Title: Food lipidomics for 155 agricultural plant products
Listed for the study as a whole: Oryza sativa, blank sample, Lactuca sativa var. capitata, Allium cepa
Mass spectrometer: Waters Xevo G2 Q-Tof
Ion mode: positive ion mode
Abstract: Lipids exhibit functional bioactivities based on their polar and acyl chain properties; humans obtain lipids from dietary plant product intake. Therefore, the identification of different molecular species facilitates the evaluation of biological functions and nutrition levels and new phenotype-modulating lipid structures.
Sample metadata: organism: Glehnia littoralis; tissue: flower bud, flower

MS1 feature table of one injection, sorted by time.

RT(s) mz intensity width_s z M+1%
125 143.087 4.9e3 6 - -
125 157.102 3.1e3 5 - -
125 244.207 2.6e3 5 - -
125 171.118 2.6e3 5 - -
125 185.134 2.3e3 5 - -
125 129.072 2.1e3 5 - -
126 369.170 1.3e4 8 1 28
126 454.258 5.0e3 12 1 42
126 437.232 2.5e3 9 - -
126 203.038 2.0e3 12 - -
128 137.134 3.8e3 9 - -
128 229.196 3.2e3 9 - -
130 566.379 1.6e5 6 1 32
130 355.154 4.5e4 9 1 24
130 219.030 3.1e4 7 - -
130 287.092 2.2e4 7 - -
130 383.315 7.4e3 6 - -
131 423.216 8.3e4 6 1 31
131 339.159 7.0e3 8 1 23
131 468.275 2.7e3 6 - -
136 263.238 4.7e3 4 1 19
136 355.284 4.0e3 5 1 30
136 377.268 3.0e3 4 - -
136 337.273 2.9e3 5 1 24
137 315.253 3.3e4 3 1 22
137 241.181 2.7e3 4 - -
139 369.170 2.9e3 6 - -
141 339.159 4.0e3 3 - -
142 256.264 5.4e3 3 - -
146 261.186 6.3e3 4 - -
146 243.175 3.3e3 3 - -
147 398.269 3.1e3 5 - -
147 426.299 2.4e3 6 - -
149 163.040 1.2e5 5 1 12
149 367.226 1.1e5 5 1 29
149 205.196 9.1e4 5 1 19
149 231.103 1.6e4 5 - -
149 389.209 9.7e3 5 - -
149 189.056 8.8e3 5 - -
149 149.134 6.4e3 5 - -
